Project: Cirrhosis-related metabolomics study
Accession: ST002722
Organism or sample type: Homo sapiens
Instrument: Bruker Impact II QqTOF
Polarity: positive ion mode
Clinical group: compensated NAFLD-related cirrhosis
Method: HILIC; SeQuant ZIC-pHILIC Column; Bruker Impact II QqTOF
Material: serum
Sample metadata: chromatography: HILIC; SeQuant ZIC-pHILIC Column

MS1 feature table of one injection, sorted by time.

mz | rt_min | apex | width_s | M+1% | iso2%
201.097 | 25.14 | 4.5e2 | 4 | - | -
219.053 | 25.14 | 4.2e2 | 6 | - | -
201.061 | 25.17 | 8.0e2 | 5 | - | -
219.072 | 25.17 | 4.6e2 | 4 | - | -
163.019 | 25.19 | 5.7e2 | 9 | - | -
81.031 | 25.21 | 7.5e2 | 38 | - | -
235.049 | 25.21 | 4.2e2 | 8 | - | -
161.030 | 25.21 | 4.2e2 | 4 | - | -
116.986 | 25.22 | 5.9e2 | 7 | - | -
329.210 | 25.23 | 5.8e2 | 8 | - | -
140.069 | 25.23 | 4.7e2 | 7 | - | -
219.053 | 25.25 | 6.0e2 | 6 | - | -
125.072 | 25.25 | 6.7e2 | 30 | - | -
201.098 | 25.32 | 4.1e2 | 4 | - | -
73.065 | 25.37 | 5.5e2 | 6 | - | -
86.097 | 25.38 | 4.8e2 | 3 | - | -
329.210 | 25.38 | 4.4e2 | 4 | - | -
219.071 | 25.41 | 7.5e2 | 5 | - | -
175.028 | 25.41 | 9.9e2 | 39 | - | -
73.065 | 25.41 | 6.0e2 | 3 | - | -
315.231 | 25.43 | 9.9e2 | 12 | - | -
128.071 | 25.43 | 7.5e2 | 27 | - | -
177.008 | 25.45 | 6.4e2 | 23 | - | -
126.056 | 25.46 | 5.0e2 | 5 | - | -
201.098 | 25.52 | 6.5e2 | 7 | - | -
116.986 | 25.52 | 4.7e2 | 2 | - | -
329.213 | 25.56 | 4.9e2 | 6 | - | -
235.048 | 25.58 | 4.6e2 | 2 | - | -
305.965 | 25.58 | 6.0e2 | 19 | - | -
163.020 | 25.58 | 5.7e2 | 4 | - | -
73.064 | 25.59 | 6.2e2 | 5 | - | -
219.072 | 25.60 | 8.9e2 | 9 | - | -
125.071 | 25.66 | 5.1e2 | 10 | - | -
132.102 | 25.67 | 6.2e2 | 4 | - | -
177.008 | 25.70 | 6.2e2 | 8 | - | -
305.969 | 25.72 | 4.8e2 | 5 | - | -
101.008 | 25.72 | 6.2e2 | 3 | - | -
172.990 | 25.73 | 6.2e2 | 4 | - | -
173.986 | 25.75 | 9.4e2 | 4 | - | -
104.992 | 25.79 | 6.1e2 | 3 | - | -
155.975 | 25.81 | 1.6e3 | 7 | - | -
125.072 | 25.81 | 7.9e2 | 20 | - | -
235.049 | 25.81 | 5.1e2 | 8 | - | -
219.054 | 25.81 | 4.9e2 | 5 | - | -
132.103 | 25.83 | 6.0e2 | 6 | - | -
73.065 | 25.84 | 7.9e2 | 9 | - | -
329.211 | 25.84 | 6.1e2 | 9 | - | -
126.055 | 25.86 | 4.3e2 | 2 | - | -
161.067 | 25.87 | 7.1e2 | 5 | - | -
104.993 | 25.88 | 8.8e2 | 5 | - | -
235.049 | 25.88 | 4.8e2 | 3 | - | -
305.968 | 25.90 | 5.3e2 | 8 | - | -
126.056 | 25.90 | 5.2e2 | 3 | - | -
172.991 | 25.90 | 5.0e2 | 4 | - | -
173.986 | 25.91 | 5.6e2 | 3 | - | -
219.055 | 25.92 | 5.2e2 | 2 | - | -
195.019 | 25.92 | 4.5e2 | 3 | - | -
201.097 | 25.95 | 7.3e2 | 7 | - | -
116.987 | 25.95 | 7.0e2 | 14 | - | -
329.211 | 25.95 | 4.9e2 | 4 | - | -
177.061 | 25.97 | 6.6e2 | 4 | - | -
237.063 | 25.97 | 3.7e2 | 4 | - | -
173.985 | 26.02 | 7.0e2 | 5 | - | -
191.001 | 26.02 | 4.8e2 | 4 | - | -
132.103 | 26.04 | 6.5e2 | 5 | - | -
329.213 | 26.05 | 3.9e2 | 3 | - | -
177.062 | 26.07 | 4.9e2 | 5 | - | -
126.055 | 26.07 | 4.6e2 | 2 | - | -
161.067 | 26.09 | 6.7e2 | 24 | - | -
219.071 | 26.11 | 8.4e2 | 34 | - | -
161.030 | 26.13 | 8.0e2 | 12 | - | -
329.210 | 26.13 | 6.2e2 | 5 | - | -
311.200 | 26.14 | 1.3e3 | 28 | - | -
201.098 | 26.15 | 7.9e2 | 6 | - | -
132.103 | 26.17 | 5.5e2 | 5 | - | -
143.020 | 26.19 | 4.7e2 | 3 | - | -
140.069 | 26.19 | 5.7e2 | 2 | - | -
177.008 | 26.20 | 6.1e2 | 19 | - | -
98.975 | 26.21 | 1.9e3 | 5 | - | -
172.990 | 26.21 | 7.5e2 | 8 | - | -
163.019 | 26.22 | 7.1e2 | 13 | - | -
219.053 | 26.23 | 4.7e2 | 3 | - | -
131.120 | 26.23 | 4.2e2 | 2 | - | -
237.065 | 26.24 | 6.5e2 | 3 | - | -
201.097 | 26.25 | 6.2e2 | 8 | - | -
219.072 | 26.27 | 7.3e2 | 5 | - | -
311.200 | 26.31 | 1.1e3 | 25 | - | -
141.040 | 26.31 | 1.1e3 | 31 | - | -
128.071 | 26.33 | 7.4e2 | 53 | - | -
119.020 | 26.34 | 5.9e2 | 9 | - | -
140.071 | 26.34 | 4.2e2 | 2 | - | -
143.020 | 26.35 | 6.0e2 | 14 | - | -
163.019 | 26.36 | 7.6e2 | 9 | - | -
126.056 | 26.36 | 4.7e2 | 5 | - | -
173.986 | 26.37 | 8.5e2 | 29 | - | -
132.103 | 26.41 | 6.2e2 | 36 | - | -
177.008 | 26.41 | 6.1e2 | 8 | - | -
161.030 | 26.43 | 8.6e2 | 9 | - | -
81.031 | 26.47 | 6.9e2 | 15 | - | -
161.067 | 26.47 | 5.2e2 | 3 | - | -
219.071 | 26.48 | 7.6e2 | 17 | - | -
126.056 | 26.48 | 4.5e2 | 4 | - | -
125.072 | 26.50 | 6.4e2 | 33 | - | -
177.061 | 26.55 | 5.5e2 | 11 | - | -
315.232 | 26.58 | 8.3e2 | 10 | - | -
82.026 | 26.58 | 7.4e2 | 5 | - | -
161.031 | 26.58 | 6.9e2 | 37 | - | -
219.053 | 26.60 | 4.5e2 | 4 | - | -
145.051 | 26.60 | 4.4e2 | 4 | - | -
172.990 | 26.62 | 5.9e2 | 15 | - | -
143.019 | 26.62 | 5.4e2 | 5 | - | -
177.008 | 26.63 | 7.2e2 | 12 | - | -
235.049 | 26.63 | 5.6e2 | 4 | - | -
315.233 | 26.64 | 6.9e2 | 1 | - | -
116.985 | 26.65 | 5.8e2 | 4 | - | -
126.056 | 26.65 | 5.1e2 | 7 | - | -
73.065 | 26.65 | 4.7e2 | 6 | - | -
201.098 | 26.68 | 6.6e2 | 23 | - | -
201.061 | 26.69 | 1.1e3 | 88 | - | -
315.231 | 26.70 | 8.9e2 | 20 | - | -
235.049 | 26.73 | 5.7e2 | 3 | - | -
82.026 | 26.73 | 7.8e2 | 32 | - | -
81.031 | 26.73 | 6.3e2 | 5 | - | -
329.210 | 26.73 | 5.6e2 | 1 | - | -
315.234 | 26.74 | 9.5e2 | 8 | - | -
102.055 | 26.74 | 4.3e2 | 3 | - | -
143.055 | 26.74 | 1.7e3 | 31 | - | -
161.066 | 26.74 | 4.6e2 | 4 | - | -
101.008 | 26.76 | 6.7e2 | 13 | - | -
125.071 | 26.79 | 7.3e2 | 9 | - | -
203.077 | 26.80 | 1.4e3 | 66 | - | -
219.072 | 26.80 | 9.6e2 | 48 | - | -
177.006 | 26.81 | 5.6e2 | 4 | - | -
73.065 | 26.81 | 5.2e2 | 9 | - | -
159.051 | 26.83 | 1.4e3 | 14 | - | -
172.990 | 26.83 | 4.8e2 | 12 | - | -
305.965 | 26.85 | 4.8e2 | 4 | - | -
104.992 | 26.86 | 8.1e2 | 12 | - | -
126.056 | 26.86 | 5.4e2 | 3 | - | -
143.020 | 26.87 | 5.4e2 | 9 | - | -
329.210 | 26.87 | 4.7e2 | 4 | - | -
128.071 | 26.87 | 8.9e2 | 42 | - | -
177.062 | 26.89 | 6.1e2 | 9 | - | -
177.007 | 26.90 | 7.0e2 | 10 | - | -
116.987 | 26.91 | 4.9e2 | 3 | - | -
217.038 | 26.92 | 8.1e2 | 81 | - | -
219.054 | 26.92 | 5.3e2 | 5 | - | -
161.067 | 26.94 | 6.2e2 | 11 | - | -
221.087 | 26.94 | 1.3e3 | 90 | - | -
305.966 | 26.94 | 6.2e2 | 9 | - | -
179.042 | 26.95 | 5.2e2 | 3 | - | -
201.097 | 26.96 | 6.4e2 | 16 | - | -
116.986 | 26.96 | 5.7e2 | 2 | - | -
235.048 | 26.97 | 4.3e2 | 2 | - | -
125.072 | 26.98 | 5.6e2 | 12 | - | -
158.999 | 27.01 | 5.8e2 | 2 | - | -
143.020 | 27.04 | 6.2e2 | 4 | - | -
219.054 | 27.06 | 6.1e2 | 3 | - | -
179.040 | 27.06 | 5.3e2 | 3 | - | -
311.200 | 27.06 | 1.2e3 | 30 | - | -
172.990 | 27.08 | 7.8e2 | 13 | - | -
101.008 | 27.08 | 4.9e2 | 6 | - | -
177.061 | 27.10 | 7.4e2 | 5 | - | -
104.993 | 27.10 | 5.2e2 | 8 | - | -
98.995 | 27.10 | 4.9e2 | 5 | - | -
311.201 | 27.16 | 1.0e3 | 11 | - | -
143.020 | 27.16 | 4.9e2 | 8 | - | -
175.029 | 27.17 | 9.9e2 | 64 | - | -
73.064 | 27.18 | 4.1e2 | 5 | - | -
116.986 | 27.19 | 6.1e2 | 13 | - | -
158.997 | 27.21 | 7.9e2 | 15 | - | -
315.230 | 27.21 | 5.7e2 | 2 | - | -
201.098 | 27.23 | 5.2e2 | 8 | - | -
82.026 | 27.23 | 7.5e2 | 18 | - | -
125.072 | 27.24 | 7.5e2 | 3 | - | -
177.008 | 27.24 | 7.2e2 | 8 | - | -
173.986 | 27.24 | 6.4e2 | 14 | - | -
161.067 | 27.25 | 4.7e2 | 14 | - | -
163.019 | 27.28 | 7.2e2 | 30 | - | -
177.062 | 27.29 | 5.4e2 | 7 | - | -
104.993 | 27.30 | 5.9e2 | 9 | - | -
81.031 | 27.30 | 9.9e2 | 5 | - | -
125.072 | 27.31 | 6.8e2 | 20 | - | -
217.038 | 27.32 | 4.1e2 | 5 | - | -
126.056 | 27.36 | 5.2e2 | 8 | - | -
131.119 | 27.37 | 3.8e2 | 7 | - | -
221.118 | 27.40 | 5.4e2 | 5 | - | -
171.103 | 27.41 | 5.2e2 | 10 | - | -
201.097 | 27.41 | 4.4e2 | 5 | - | -
149.024 | 27.42 | 1.3e3 | 29 | - | -
663.452 | 27.42 | 6.4e2 | 10 | - | -
149.061 | 27.42 | 4.6e2 | 8 | - | -
250.179 | 27.43 | 2.6e3 | 5 | 18 | -
680.480 | 27.43 | 1.9e3 | 15 | - | -
205.085 | 27.43 | 6.4e2 | 7 | - | -
177.056 | 27.45 | 8.9e2 | 48 | - | -
193.159 | 27.45 | 5.7e2 | 6 | - | -
194.116 | 27.45 | 5.5e2 | 8 | - | -
311.197 | 27.48 | 5.4e2 | 6 | - | -
172.134 | 27.49 | 1.1e3 | 14 | - | -
